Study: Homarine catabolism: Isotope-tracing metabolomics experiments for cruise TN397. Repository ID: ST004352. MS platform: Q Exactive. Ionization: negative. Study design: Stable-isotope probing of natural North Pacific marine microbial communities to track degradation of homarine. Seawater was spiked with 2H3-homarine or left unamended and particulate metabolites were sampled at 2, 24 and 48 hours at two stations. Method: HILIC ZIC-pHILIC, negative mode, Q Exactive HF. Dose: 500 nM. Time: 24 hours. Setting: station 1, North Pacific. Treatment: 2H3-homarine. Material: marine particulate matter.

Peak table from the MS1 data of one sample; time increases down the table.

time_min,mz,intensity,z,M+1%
5.49,178.0727,7.2e4,-,-
5.49,228.0887,6.4e4,-,-
5.49,82.9598,6.1e4,-,-
5.49,238.1275,5.3e4,-,-
5.49,129.0547,5.3e4,-,-
5.49,197.0827,5.1e4,-,-
5.49,227.1049,4.7e4,-,-
5.49,222.9697,4.7e4,-,-
5.49,218.1045,4.6e4,-,-
5.49,214.1094,4.1e4,-,-
5.49,97.0032,3.9e4,-,-
5.50,93.0083,3.2e5,-,-
5.50,142.0401,1.1e5,-,-
5.50,134.0588,8.2e4,-,-
5.50,147.0303,7.2e4,-,-
5.50,205.0727,5.1e4,-,-
5.50,158.0351,4.6e4,-,-
5.52,146.0714,3.2e5,-,-
5.52,148.0619,1.8e5,-,-
5.52,93.0447,1.1e5,-,-
5.52,203.0932,8.4e4,-,-
5.52,126.0298,7.3e4,-,-
5.52,180.0773,6.8e4,-,-
5.52,243.0998,6.2e4,-,-
5.52,110.0713,5.9e4,-,-
5.52,137.0710,5.9e4,-,-
5.52,123.0301,5.4e4,-,-
5.52,176.0934,4.4e4,-,-
5.52,164.0571,4.4e4,-,-
5.52,172.0701,4.2e4,-,-
5.53,227.2016,6.4e4,-,-
5.53,115.0057,6.1e4,-,-
5.53,207.0658,4.8e4,-,-
5.55,94.0035,7.4e4,-,-
5.55,91.0389,7.0e4,-,-
5.55,68.0242,6.0e4,-,-
5.55,61.0430,4.8e4,-,-
5.55,77.9684,4.5e4,-,-
5.55,159.0303,4.0e4,-,-
5.56,61.0270,1.0e5,-,-
5.58,473.2828,6.5e4,-,-
5.60,214.0811,9.4e4,-,-
5.60,108.0322,4.2e4,-,-
5.61,112.0505,1.2e5,-,-
5.61,112.0141,6.4e4,-,-
5.63,176.0822,6.6e4,-,-
5.64,61.0019,1.8e5,-,-
5.64,213.0889,1.0e5,-,-
5.64,124.0588,7.5e4,-,-
5.64,199.1699,6.6e4,-,-
5.64,212.1316,3.9e4,-,-
5.67,165.0407,4.6e4,-,-
5.69,110.0713,4.1e4,-,-
5.75,114.9350,9.0e4,-,-
5.75,115.0057,4.2e4,-,-
5.76,196.0624,7.9e4,-,-
5.76,116.9334,4.7e4,-,-
5.76,239.1128,3.9e4,-,-
5.81,255.1001,3.7e4,-,-
5.82,112.0141,5.2e4,-,-
5.82,226.9470,4.8e4,-,-
5.82,189.0890,4.6e4,-,-
5.84,80.0242,9.1e4,-,-
5.84,176.0823,6.5e4,-,-
5.87,61.0271,1.1e5,-,-
5.87,78.9177,4.9e4,-,-
5.88,213.0891,1.2e5,-,-
5.88,137.0710,8.4e4,-,-
5.88,179.0567,7.4e4,-,-
5.88,227.2017,4.6e4,-,-
5.90,117.0910,5.8e4,-,-
5.91,161.0825,2.5e5,-,-
5.91,228.0887,9.7e4,-,-
5.91,119.0434,7.0e4,-,-
5.91,61.0103,5.2e4,-,-
5.91,205.0725,5.1e4,-,-
5.91,99.0553,5.0e4,-,-
5.91,125.0539,3.7e4,-,-
5.93,91.0209,2.4e5,-,-
5.95,109.9409,5.5e4,-,-
5.96,218.1045,6.1e4,-,-
5.96,235.9535,4.8e4,-,-
5.96,100.0029,4.7e4,-,-
5.98,239.1130,4.2e4,-,-
5.98,97.0032,3.9e4,-,-
5.99,77.9684,5.8e4,-,-
6.01,117.0447,8.8e4,-,-
6.01,93.0195,7.0e4,-,-
6.01,211.0735,6.4e4,-,-
6.01,139.9371,5.8e4,-,-
6.02,211.9122,6.2e4,-,-
6.02,96.0443,5.7e4,-,-
6.02,114.0550,5.0e4,-,-
6.04,93.0002,6.2e4,-,-
6.04,152.0378,5.8e4,-,-
6.05,237.1242,3.6e5,-,-
6.05,96.9763,3.1e5,-,-
6.05,140.9854,1.0e5,-,-
6.05,61.0038,1.0e5,-,-
6.07,68.0242,8.0e4,-,-
6.10,121.0589,8.7e4,-,-
6.10,108.0444,6.9e4,-,-
6.10,238.1276,6.4e4,-,-
6.11,215.0928,6.9e4,-,-
6.11,199.1699,6.4e4,-,-
6.11,189.0890,5.1e4,-,-
6.11,116.0342,4.1e4,-,-
6.13,230.1046,6.4e4,-,-
6.13,116.9333,4.0e4,-,-
6.14,91.0389,2.4e5,-,-
6.14,117.0195,1.1e5,-,-
6.14,336.3276,8.2e4,-,-
6.14,132.0193,6.4e4,-,-
6.14,115.0139,5.9e4,-,-
6.14,149.0541,4.7e4,-,-
6.16,137.9396,2.8e5,-,-
6.16,84.0191,2.5e5,-,-
6.16,104.0243,1.6e5,-,-
6.16,100.0393,1.3e5,-,-
6.16,126.0299,8.7e4,-,-
6.16,193.0726,8.5e4,-,-
6.16,90.0266,7.9e4,-,-
6.16,152.0821,7.7e4,-,-
6.16,112.0141,6.7e4,-,-
6.16,115.0026,4.0e4,-,-
6.16,187.0982,3.7e4,-,-
6.17,76.9868,3.9e5,-,-
6.17,214.0809,1.3e5,-,-
6.17,84.0443,9.3e4,-,-
6.17,154.0614,6.4e4,-,-
6.17,78.9177,5.4e4,-,-
6.17,170.0465,4.3e4,-,-
6.17,107.0603,3.9e4,-,-
6.20,91.0389,2.2e5,-,-
6.20,109.9409,4.2e4,-,-
6.22,171.1383,6.8e4,-,-
6.22,148.0700,4.5e4,-,-
6.26,176.0934,4.4e4,-,-
6.28,79.9562,5.2e4,-,-
6.28,123.0301,4.4e4,-,-
6.28,473.2833,4.3e4,-,-
6.28,239.1127,3.9e4,-,-
6.29,239.1399,7.3e4,-,-
6.29,61.0368,6.7e4,-,-
6.29,228.0697,6.0e4,-,-
6.29,237.0892,4.9e4,-,-
6.29,77.9684,4.7e4,-,-
6.29,115.0057,4.1e4,-,-
6.31,172.0066,2.6e5,-,-
6.31,61.0270,9.5e4,-,-
6.31,211.0972,5.3e4,-,-
6.31,180.0775,5.1e4,-,-
6.31,124.0587,4.7e4,-,-
6.32,132.0386,4.8e4,-,-
6.34,114.0550,5.3e4,-,-
6.35,83.0433,7.6e4,-,-
6.35,99.0552,6.7e4,-,-
6.35,82.0480,4.3e4,-,-
6.37,176.0823,6.2e4,-,-
6.37,187.0982,5.3e4,-,-
6.40,76.0028,1.8e5,-,-
6.40,61.9981,1.4e5,-,-
6.40,61.0268,8.8e4,-,-
6.40,93.0276,8.1e4,-,-
6.40,158.0351,6.8e4,-,-
6.40,189.0888,6.8e4,-,-
6.40,151.0391,5.5e4,-,-
6.40,211.0734,5.5e4,-,-
6.40,157.0114,5.5e4,-,-
6.40,122.0543,4.1e4,-,-
6.41,61.0359,1.4e5,-,-
6.41,221.1543,7.4e4,-,-
6.41,112.0141,6.3e4,-,-
6.41,80.0106,4.8e4,-,-
6.43,119.0604,2.2e5,-,-
6.43,61.0028,1.6e5,-,-
6.43,117.0196,1.3e5,-,-
6.43,213.0888,9.2e4,-,-
6.43,187.0731,7.8e4,-,-
6.43,154.0613,7.2e4,-,-
6.43,293.1761,7.1e4,-,-
6.43,134.0543,6.8e4,-,-
6.43,143.0353,6.7e4,-,-
6.43,228.0886,6.2e4,-,-
6.43,200.0573,6.2e4,-,-
6.43,218.0678,6.1e4,-,-
6.43,129.0547,6.0e4,-,-
6.43,78.9656,5.9e4,-,-
6.43,182.0465,5.5e4,-,-
6.43,151.0697,5.4e4,-,-
6.43,149.0540,5.2e4,-,-
6.43,124.0641,4.4e4,-,-
6.43,199.0618,4.2e4,-,-
6.43,242.1043,4.1e4,-,-
6.44,200.0937,1.8e5,-,-
6.44,161.0461,1.6e5,-,-
6.44,241.0843,7.5e4,-,-
6.44,137.0823,7.1e4,-,-
6.44,218.1045,6.4e4,-,-
6.44,108.0322,6.1e4,-,-
6.44,178.0727,5.7e4,-,-
6.44,125.0457,4.7e4,-,-
6.44,176.0459,3.9e4,-,-
6.47,115.0753,2.5e5,-,-
6.47,205.0726,6.6e4,-,-
6.47,108.0445,6.0e4,-,-
6.47,115.0026,4.3e4,-,-
6.47,116.9333,4.1e4,-,-
6.49,115.0051,5.4e4,-,-
6.49,117.0910,5.1e4,-,-
6.50,91.0209,2.7e5,-,-
6.50,96.9589,1.4e5,-,-
6.50,90.9701,6.9e4,-,-
6.53,135.9700,9.4e4,-,-
6.55,109.9409,4.7e4,-,-
6.58,98.0236,3.1e5,-,-
6.58,72.9919,1.5e5,-,-
6.58,94.0035,1.2e5,-,-
6.58,243.0621,9.0e4,-,-
6.58,93.0195,8.5e4,-,-
6.58,80.0242,8.2e4,-,-
6.58,213.0890,7.3e4,-,-
6.58,115.0138,3.8e4,-,-
6.59,124.0646,3.9e4,-,-
6.61,96.9763,3.3e5,-,-
6.61,141.0295,4.3e4,-,-
6.63,238.1277,5.7e4,-,-
6.66,72.0079,9.6e4,-,-
6.66,61.0054,5.0e4,-,-
6.67,239.1063,5.3e4,-,-
6.69,111.0189,2.8e5,-,-
6.69,61.1153,2.2e5,-,-
6.69,199.0618,5.4e4,-,-
6.70,162.0665,4.0e5,-,-
6.70,189.0776,4.0e5,-,-
6.70,134.0713,3.6e5,-,-
6.70,149.0459,3.5e5,-,-
6.70,200.0936,3.5e5,-,-
6.70,179.0568,3.4e5,-,-
6.70,160.0620,3.4e5,-,-
6.70,121.0396,3.3e5,-,-
6.70,173.0825,3.2e5,-,-
6.70,202.0729,3.2e5,-,-
6.70,162.0777,3.2e5,-,-
6.70,198.0781,3.1e5,-,-
6.70,190.0728,2.8e5,-,-
6.70,119.0240,2.8e5,-,-
6.70,178.0615,2.7e5,-,-
6.70,174.0778,2.7e5,-,-
6.70,184.0622,2.7e5,-,-
6.70,125.0346,2.7e5,-,-
6.70,161.0824,2.6e5,-,-
6.70,165.0773,2.5e5,-,-
6.70,161.0460,2.5e5,-,-
6.70,187.0619,2.4e5,-,-
6.70,151.0616,2.4e5,-,-
6.70,146.0350,2.4e5,-,-
6.70,173.0460,2.3e5,-,-
6.70,149.0823,2.3e5,-,-
6.70,204.0886,2.2e5,-,-
6.70,160.0508,2.2e5,-,-
6.70,123.0666,2.1e5,-,-
6.70,225.0891,2.1e5,-,-
6.70,137.0347,2.1e5,-,-
6.70,148.0619,2.0e5,-,-
6.70,216.0888,2.0e5,-,-
6.70,158.0463,2.0e5,-,-
6.70,164.0821,2.0e5,-,-
6.70,140.0455,1.9e5,-,-
6.70,94.0399,1.9e5,-,-
6.70,201.0778,1.9e5,-,-
6.70,152.0456,1.8e5,-,-
6.70,112.0396,1.8e5,-,-
6.70,205.0728,1.8e5,-,-
6.70,95.0603,1.7e5,-,-
6.70,185.0825,1.7e5,-,-
6.70,218.1044,1.7e5,-,-
6.70,174.0666,1.6e5,-,-
6.70,164.0457,1.6e5,-,-
6.70,183.0670,1.6e5,-,-
6.70,137.0458,1.6e5,-,-
6.70,191.0933,1.6e5,-,-
6.70,139.0503,1.6e5,-,-
6.70,139.0615,1.6e5,-,-
6.70,127.0502,1.6e5,-,-
6.70,117.0196,1.5e5,-,-
6.70,178.0726,1.5e5,-,-
6.70,243.0998,1.5e5,-,-
6.70,135.0302,1.5e5,-,-
6.70,154.0613,1.5e5,-,-
6.70,230.1047,1.5e5,-,-
6.70,126.0300,1.5e5,-,-
6.70,112.0505,1.4e5,-,-
6.70,122.0713,1.4e5,-,-
6.70,156.0558,1.4e5,-,-
6.70,119.0353,1.4e5,-,-
6.70,188.0933,1.4e5,-,-
6.70,147.0304,1.4e5,-,-
6.70,201.0888,1.4e5,-,-
6.70,158.0715,1.3e5,-,-
6.70,191.0570,1.3e5,-,-
6.70,188.0571,1.3e5,-,-
6.70,193.0726,1.2e5,-,-
6.70,203.0933,1.2e5,-,-
6.70,199.0732,1.2e5,-,-
6.70,228.0886,1.2e5,-,-
6.70,110.0712,1.1e5,-,-
6.70,150.0300,1.1e5,-,-
6.70,237.0891,1.1e5,-,-
6.70,176.0822,1.1e5,-,-
6.70,110.0236,1.1e5,-,-
6.70,151.0504,1.1e5,-,-
6.70,200.0572,1.0e5,-,-
6.70,241.0842,1.0e5,-,-
6.70,176.0458,9.9e4,-,-
6.70,99.0552,9.8e4,-,-
6.70,93.0195,9.8e4,-,-
6.70,126.0663,9.7e4,-,-
6.70,176.0571,9.5e4,-,-
6.70,101.0345,9.1e4,-,-
6.70,196.0624,8.8e4,-,-
6.70,169.0511,8.6e4,-,-
6.70,143.0353,8.6e4,-,-
6.70,180.0773,8.1e4,-,-
6.70,97.0031,7.2e4,-,-
6.70,165.0408,7.1e4,-,-
6.70,96.0192,6.5e4,-,-
6.70,96.0443,5.4e4,-,-
6.70,215.0936,5.4e4,-,-
6.70,114.0550,5.2e4,-,-
6.70,116.0342,5.2e4,-,-
6.70,103.0290,4.8e4,-,-
6.72,61.0272,9.8e4,-,-
6.73,109.9409,4.5e4,-,-
6.78,129.0295,4.8e4,-,-
6.81,74.9926,4.2e4,-,-
6.82,214.0800,1.3e5,-,-
6.82,157.0113,4.4e4,-,-
6.84,92.0494,1.3e5,-,-
6.84,93.0002,3.9e4,-,-
6.84,115.0058,3.7e4,-,-
6.85,68.0242,7.1e4,-,-
6.85,146.0463,5.1e4,-,-
6.85,77.9684,5.0e4,-,-
6.85,211.9118,4.8e4,-,-
6.85,221.1543,4.5e4,-,-
6.87,80.0106,4.9e4,-,-
6.87,173.9568,4.8e4,-,-
6.88,199.0372,6.0e4,-,-
6.88,129.0547,5.4e4,-,-
6.90,212.1316,4.6e4,-,-
6.91,112.0505,7.2e4,-,-
6.91,176.0571,4.0e4,-,-
6.93,215.0093,4.1e4,-,-
6.95,108.0192,1.8e5,-,-
6.95,114.9351,8.0e4,-,-
6.95,94.0035,4.5e4,-,-
6.95,147.0302,4.2e4,-,-
6.95,242.1042,4.0e4,-,-
6.96,61.0012,3.3e5,-,-
6.96,115.0138,4.8e4,-,-
6.98,93.0275,4.4e4,-,-
6.98,176.0823,4.2e4,-,-
7.05,91.0389,5.0e4,-,-
7.11,135.0302,1.6e5,-,-
7.11,143.0353,6.3e4,-,-
7.11,112.0505,5.0e4,-,-
7.11,155.0353,3.7e4,-,-
7.13,164.0457,8.4e4,-,-
7.13,154.0613,3.8e4,-,-
7.14,183.0669,5.2e4,-,-
7.14,85.0031,4.6e4,-,-
7.14,221.1543,4.4e4,-,-
7.14,115.0502,3.8e4,-,-
7.16,130.0863,1.9e5,-,-
7.16,129.0295,4.1e4,-,-
7.18,76.9868,2.9e5,-,-
7.18,61.0013,2.4e5,-,-
7.18,258.0808,5.9e4,-,-
7.18,173.9568,5.5e4,-,-
7.18,117.0447,4.0e4,-,-
7.18,101.0345,3.9e4,-,-
7.19,174.9541,4.5e4,-,-
7.19,61.0368,4.4e4,-,-
7.19,146.9650,4.2e4,-,-
7.21,114.9351,6.9e4,-,-
7.21,228.0696,6.0e4,-,-
7.24,257.9390,5.5e4,-,-
7.24,206.0464,4.8e4,-,-
7.25,61.0271,6.2e4,-,-
7.27,208.9340,3.9e4,-,-
7.28,179.0567,4.6e4,-,-
7.30,80.0241,4.5e4,-,-
7.33,148.0429,3.9e4,-,-
7.34,242.1039,4.4e4,-,-
7.34,199.1698,3.9e4,-,-
7.36,302.0007,1.2e5,-,-
7.39,118.0399,3.2e5,-,-
7.39,159.0290,2.8e5,-,-
7.39,140.9851,1.0e5,-,-
